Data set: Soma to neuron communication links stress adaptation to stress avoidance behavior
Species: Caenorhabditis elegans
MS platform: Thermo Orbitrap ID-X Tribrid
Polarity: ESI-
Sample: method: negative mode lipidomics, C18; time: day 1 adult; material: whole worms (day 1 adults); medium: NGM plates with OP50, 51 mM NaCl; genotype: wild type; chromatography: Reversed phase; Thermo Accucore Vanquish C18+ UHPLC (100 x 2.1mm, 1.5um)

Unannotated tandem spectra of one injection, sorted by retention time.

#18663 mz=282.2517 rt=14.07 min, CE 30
64.017|68, 68.929|64, 234.295|69, 282.251|1000

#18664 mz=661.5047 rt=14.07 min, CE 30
94.970|894, 139.609|956, 224.243|1000

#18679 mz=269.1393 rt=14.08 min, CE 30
140.976|1000

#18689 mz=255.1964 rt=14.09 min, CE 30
163.834|54, 255.197|1000

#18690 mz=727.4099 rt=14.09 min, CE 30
217.071|39, 279.233|62, 301.166|1000, 302.171|45, 376.084|34

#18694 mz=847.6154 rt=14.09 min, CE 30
110.066|67, 267.233|774, 268.236|983, 269.239|680, 270.243|149, 295.265|826, 296.268|1000, 297.271|568, 298.276|170, 772.579|148, 773.579|750

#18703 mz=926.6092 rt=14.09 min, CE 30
141.017|1000, 152.170|29, 194.970|33, 233.751|33, 267.233|46, 281.183|39, 295.265|41, 320.803|33, 672.187|40

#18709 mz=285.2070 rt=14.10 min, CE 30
59.014|865, 285.209|1000

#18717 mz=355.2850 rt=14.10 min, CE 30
59.014|584, 87.046|478, 238.847|489, 307.194|483, 355.287|1000

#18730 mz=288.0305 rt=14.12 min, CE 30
59.014|1000, 185.964|57, 203.973|103, 227.973|138, 228.980|52

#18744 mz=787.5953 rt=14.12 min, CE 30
122.985|76, 165.991|97, 198.018|228, 453.880|51, 719.691|53, 755.583|118, 787.597|1000

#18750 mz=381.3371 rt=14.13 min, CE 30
94.113|147, 124.018|176, 245.194|147, 250.873|172, 381.331|1000

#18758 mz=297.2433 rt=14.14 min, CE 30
250.759|37, 297.243|1000

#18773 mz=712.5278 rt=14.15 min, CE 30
156.833|40, 267.234|136, 279.233|1000, 279.269|75, 280.238|85, 463.027|40, 542.571|42, 581.251|44, 603.692|51, 712.526|78

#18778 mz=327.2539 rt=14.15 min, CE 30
58.073|160, 59.014|471, 78.029|163, 139.076|171, 196.189|167, 269.213|200, 282.971|189, 309.246|260, 327.256|1000

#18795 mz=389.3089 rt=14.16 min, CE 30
51.584|40, 59.014|1000, 65.702|41, 68.624|39, 71.512|35, 102.973|40, 220.623|42, 222.035|49

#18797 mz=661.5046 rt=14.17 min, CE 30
83.494|829, 95.620|1000, 95.733|891, 268.296|847, 323.244|869, 521.832|805

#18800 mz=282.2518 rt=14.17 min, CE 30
156.201|79, 197.919|65, 232.227|70, 282.252|1000

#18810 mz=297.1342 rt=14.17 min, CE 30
297.174|63, 297.204|48, 297.244|1000, 297.281|198

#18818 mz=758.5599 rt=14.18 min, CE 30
84.917|28, 111.841|28, 168.044|80, 183.863|29, 255.233|32, 267.233|185, 269.249|229, 281.209|59, 281.248|1000, 282.252|488, 283.258|240, 295.264|81, 345.834|30, 494.323|31, 543.049|28, 631.877|30, 710.288|31, 758.566|358

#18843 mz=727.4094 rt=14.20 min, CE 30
277.218|399, 278.220|668, 279.232|1000, 280.236|277, 301.166|363

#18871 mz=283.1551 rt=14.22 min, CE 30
83.050|880, 283.156|1000

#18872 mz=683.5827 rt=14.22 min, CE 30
103.031|920, 196.189|958, 214.258|1000, 399.162|943

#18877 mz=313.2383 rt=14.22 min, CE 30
53.920|181, 59.014|1000, 62.983|178, 86.951|189, 87.010|254, 91.022|388, 237.089|208, 313.240|619

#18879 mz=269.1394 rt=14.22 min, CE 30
194.992|1000

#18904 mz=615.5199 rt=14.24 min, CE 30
65.743|940, 128.635|886, 129.053|921, 147.029|872, 435.371|1000

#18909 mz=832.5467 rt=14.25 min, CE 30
122.986|33, 168.043|410, 255.233|79, 257.228|40, 267.232|109, 269.249|147, 281.249|210, 283.265|48, 295.265|97, 301.217|223, 466.331|42, 750.546|81, 758.572|133, 759.602|1000

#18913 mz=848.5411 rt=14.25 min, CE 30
96.961|88, 120.950|76, 140.011|91, 196.783|82, 283.265|440, 303.233|1000, 338.901|74, 341.290|73, 430.851|80, 766.533|228

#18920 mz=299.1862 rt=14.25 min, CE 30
59.014|614, 87.009|519, 88.962|302, 260.098|257, 299.190|1000

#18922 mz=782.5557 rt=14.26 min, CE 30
241.218|306, 281.251|158, 288.293|1000, 295.266|132, 307.264|162, 515.859|91, 517.102|100

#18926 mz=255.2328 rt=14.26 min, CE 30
255.123|14, 255.162|9, 255.197|99, 255.233|1000, 255.260|18

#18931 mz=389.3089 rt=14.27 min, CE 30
59.014|1000, 87.009|118, 99.045|60, 286.827|54

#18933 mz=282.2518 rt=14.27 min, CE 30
74.201|90, 147.402|99, 159.141|90, 248.990|78, 282.253|1000

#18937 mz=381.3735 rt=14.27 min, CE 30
56.198|16, 56.281|14, 72.919|14, 82.728|18, 99.026|16, 381.376|1000

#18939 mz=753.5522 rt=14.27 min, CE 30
162.075|207, 226.200|175, 238.099|210, 258.231|271, 277.218|337, 279.233|812, 297.280|182, 301.218|678, 302.221|1000, 303.223|927, 304.228|216, 305.250|617, 306.253|363, 360.200|182, 467.334|255, 468.338|321, 636.880|190, 753.561|559

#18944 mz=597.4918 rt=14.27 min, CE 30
83.113|830, 197.665|777, 305.526|1000, 319.305|827, 562.523|910

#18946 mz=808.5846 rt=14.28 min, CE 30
155.990|113, 168.044|155, 277.217|207, 295.265|291, 305.249|1000, 646.090|125, 742.472|110

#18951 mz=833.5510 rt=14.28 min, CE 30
122.985|25, 168.043|420, 759.602|1000, 760.605|93

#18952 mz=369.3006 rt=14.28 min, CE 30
59.014|342, 222.214|215, 227.063|250, 369.298|1000

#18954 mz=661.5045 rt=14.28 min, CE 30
271.948|740, 295.186|836, 299.879|964, 393.261|787, 407.066|1000

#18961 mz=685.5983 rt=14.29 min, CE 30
97.354|862, 141.880|868, 247.552|999, 260.889|962, 298.593|955, 667.323|1000

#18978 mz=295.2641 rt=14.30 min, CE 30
59.014|165, 126.130|136, 295.265|1000

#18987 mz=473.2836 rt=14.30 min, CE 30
57.035|63, 59.014|300, 87.009|81, 322.324|57, 473.282|1000

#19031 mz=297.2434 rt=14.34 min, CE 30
62.935|47, 297.243|1000

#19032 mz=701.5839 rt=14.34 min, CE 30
75.147|820, 85.638|796, 94.405|880, 101.464|749, 111.679|1000, 120.213|795, 122.517|959, 128.426|862, 380.389|917, 524.086|812

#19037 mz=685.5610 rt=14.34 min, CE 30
81.047|523, 81.932|461, 239.202|550, 267.232|1000, 531.456|499

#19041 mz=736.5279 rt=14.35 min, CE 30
85.049|136, 112.005|136, 153.853|148, 289.217|1000, 464.315|203

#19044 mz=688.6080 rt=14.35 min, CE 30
108.076|381, 132.848|345, 220.237|366, 239.202|1000, 253.220|413, 254.221|337, 267.234|565, 506.558|411

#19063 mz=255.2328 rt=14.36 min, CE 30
85.988|6, 255.232|1000

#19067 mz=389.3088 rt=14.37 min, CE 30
59.014|1000, 66.659|58, 87.009|74, 221.132|56, 233.344|60

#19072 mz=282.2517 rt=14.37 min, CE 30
51.795|66, 58.621|65, 82.666|64, 93.289|72, 126.565|73, 282.252|1000

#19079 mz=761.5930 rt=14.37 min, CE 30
104.981|46, 121.029|1000, 168.043|256, 169.047|87, 267.234|116, 285.097|40, 313.883|48, 613.672|42

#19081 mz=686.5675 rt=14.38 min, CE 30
165.013|186, 183.935|183, 239.202|508, 267.233|1000

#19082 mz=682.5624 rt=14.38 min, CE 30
92.786|1000, 117.183|876, 156.666|846, 171.343|842, 241.476|822, 429.058|956, 455.044|847

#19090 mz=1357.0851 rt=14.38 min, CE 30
165.076|293, 213.919|255, 267.233|1000, 269.248|364, 716.524|312

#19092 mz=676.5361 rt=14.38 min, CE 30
88.994|1000, 93.092|839, 122.150|777

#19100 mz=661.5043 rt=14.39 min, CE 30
73.477|840, 103.582|1000, 159.622|883, 159.758|822, 267.313|891

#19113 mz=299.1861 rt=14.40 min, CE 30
59.014|838, 87.009|542, 125.061|375, 217.004|506, 271.918|393, 299.189|1000

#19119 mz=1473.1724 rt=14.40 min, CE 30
269.250|838, 281.250|688, 284.934|480, 708.111|450, 758.573|1000

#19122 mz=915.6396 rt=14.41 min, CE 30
141.017|1000, 610.904|100, 759.602|202, 886.526|120

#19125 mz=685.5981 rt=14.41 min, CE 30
102.080|207, 239.202|607, 248.264|200, 253.217|1000, 267.232|311, 306.054|208, 505.252|173, 533.802|196

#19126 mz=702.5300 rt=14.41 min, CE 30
99.031|992, 118.061|1000, 247.736|990

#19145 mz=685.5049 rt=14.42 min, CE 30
109.906|252, 222.853|258, 239.202|1000, 374.142|226
